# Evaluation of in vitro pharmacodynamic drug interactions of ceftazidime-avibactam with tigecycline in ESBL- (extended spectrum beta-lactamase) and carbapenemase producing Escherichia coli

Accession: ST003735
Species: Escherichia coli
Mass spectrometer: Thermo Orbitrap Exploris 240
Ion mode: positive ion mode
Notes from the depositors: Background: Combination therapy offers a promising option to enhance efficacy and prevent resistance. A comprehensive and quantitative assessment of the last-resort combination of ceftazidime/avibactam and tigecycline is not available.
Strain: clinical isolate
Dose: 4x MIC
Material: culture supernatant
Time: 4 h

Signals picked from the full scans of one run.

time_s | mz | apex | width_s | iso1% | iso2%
214 | 281.0985 | 6.4e5 | 18 | - | -
214 | 273.1442 | 5.7e5 | 37 | - | -
215 | 550.3341 | 3.0e6 | 18 | 40 | -
215 | 557.4013 | 1.3e6 | 21 | - | -
215 | 259.1651 | 1.0e6 | 13 | - | -
215 | 400.2634 | 8.7e5 | 21 | - | -
215 | 245.1282 | 8.4e5 | 12 | - | -
215 | 317.2199 | 8.2e5 | 18 | - | -
215 | 673.3879 | 5.1e5 | 8 | - | -
216 | 651.4065 | 2.5e6 | 12 | 34 | -
216 | 302.2072 | 2.0e6 | 17 | - | -
216 | 632.4415 | 2.0e6 | 17 | - | -
216 | 482.2967 | 1.2e6 | 22 | - | -
216 | 229.0973 | 9.2e5 | 10 | - | -
216 | 548.3919 | 6.5e5 | 10 | - | -
216 | 663.4057 | 5.4e5 | 6 | - | -
216 | 530.3541 | 5.2e5 | 21 | - | -
217 | 338.2045 | 2.2e6 | 22 | 20 | -
217 | 247.1438 | 2.0e6 | 15 | - | -
217 | 121.0646 | 1.5e6 | 10 | - | -
217 | 532.3698 | 1.2e6 | 15 | 36 | -
217 | 73.0839 | 8.2e5 | 9 | - | -
217 | 138.0912 | 5.2e5 | 12 | - | -
218 | 270.1806 | 1.0e6 | 13 | - | -
218 | 374.1474 | 5.8e5 | 13 | - | -
218 | 156.0766 | 5.6e5 | 17 | - | -
219 | 547.3892 | 2.9e6 | 19 | - | -
219 | 566.3543 | 2.4e6 | 14 | 31 | -
219 | 564.3384 | 1.7e6 | 17 | 31 | -
219 | 497.2424 | 1.4e6 | 13 | 28 | -
219 | 87.0996 | 8.5e5 | 16 | - | -
219 | 358.1735 | 7.7e5 | 12 | - | -
219 | 570.3027 | 7.4e5 | 10 | - | -
219 | 562.3803 | 6.5e5 | 27 | - | -
219 | 671.3749 | 5.8e5 | 7 | - | -
219 | 598.3230 | 5.0e5 | 15 | - | -
219 | 232.1672 | 5.7e6 | 23 | - | -
219 | 399.2599 | 4.2e6 | 21 | - | -
219 | 185.1647 | 4.0e6 | 29 | 13 | -
219 | 72.0794 | 3.2e6 | 20 | - | -
219 | 459.2598 | 2.9e6 | 50 | - | -
219 | 354.1787 | 1.6e6 | 15 | - | -
219 | 629.4223 | 9.5e5 | 21 | - | -
219 | 585.4073 | 8.8e5 | 12 | 48 | -
219 | 560.3285 | 5.4e5 | 23 | - | -
220 | 219.1490 | 1.4e6 | 13 | - | -
220 | 272.1986 | 1.2e6 | 8 | - | -
220 | 104.1093 | 6.2e5 | 7 | - | -
221 | 236.1220 | 6.4e6 | 50 | 6 | -
221 | 231.1641 | 6.4e6 | 8 | - | -
221 | 236.1158 | 9.4e5 | 23 | - | -
221 | 228.4186 | 6.7e5 | 9 | - | -
222 | 231.1776 | 5.7e6 | 18 | 12 | 53
222 | 231.1599 | 2.4e6 | 12 | - | -
222 | 270.2017 | 1.8e6 | 9 | - | -
222 | 231.1821 | 1.6e6 | 10 | - | -
222 | 231.2188 | 1.5e6 | 21 | - | -
223 | 231.1760 | 4.8e6 | 19 | 14 | 63
224 | 271.1893 | 4.1e6 | 11 | 9 | -
224 | 556.3333 | 5.5e5 | 21 | 37 | -
224 | 305.3028 | 5.2e5 | 16 | - | -
225 | 491.2859 | 6.1e6 | 21 | 28 | 6
225 | 231.1627 | 5.2e6 | 22 | - | -
225 | 112.0868 | 2.9e6 | 9 | 8 | -
225 | 200.1280 | 1.0e6 | 12 | - | -
225 | 279.1335 | 6.8e5 | 21 | - | -
225 | 522.3371 | 5.1e5 | 10 | - | -
226 | 231.1233 | 1.2e6 | 23 | - | -
226 | 342.2496 | 9.9e5 | 13 | - | -
226 | 462.2459 | 8.4e5 | 18 | - | -
226 | 461.3332 | 6.2e5 | 17 | - | -
226 | 73.0840 | 5.6e5 | 7 | - | -
227 | 723.3912 | 1.2e6 | 17 | 46 | 17
227 | 86.0947 | 8.9e5 | 38 | - | -
227 | 69.0696 | 5.3e5 | 8 | - | -
227 | 760.4703 | 5.2e5 | 12 | - | -
228 | 87.0996 | 1.2e6 | 9 | - | -
228 | 241.1544 | 7.9e5 | 21 | - | -
228 | 231.1891 | 6.5e5 | 21 | - | -
228 | 259.1285 | 5.3e5 | 18 | - | -
229 | 461.2424 | 3.5e6 | 21 | - | -
229 | 120.0654 | 1.5e6 | 54 | - | -
229 | 639.4191 | 1.0e6 | 12 | 47 | -
229 | 548.3647 | 6.3e5 | 30 | - | -
230 | 385.2443 | 3.1e6 | 17 | 26 | -
230 | 333.3341 | 1.0e6 | 45 | - | -
230 | 231.1865 | 5.9e5 | 22 | - | -
230 | 352.1631 | 5.6e5 | 14 | - | -
231 | 209.1283 | 5.6e5 | 15 | - | -
233 | 493.2287 | 1.7e6 | 21 | 34 | -
233 | 513.2677 | 5.0e5 | 21 | - | -
233 | 221.0920 | 3.8e6 | 19 | 16 | -
233 | 627.4067 | 1.7e6 | 12 | 33 | -
233 | 555.3858 | 5.4e5 | 15 | - | -
235 | 160.1330 | 2.6e6 | 20 | 14 | -
235 | 271.1762 | 1.1e6 | 18 | 18 | -
235 | 106.0497 | 5.5e5 | 73 | - | -
236 | 639.4048 | 7.7e5 | 11 | 46 | -
237 | 542.3542 | 1.8e6 | 17 | - | -
237 | 221.1032 | 7.9e5 | 21 | - | -
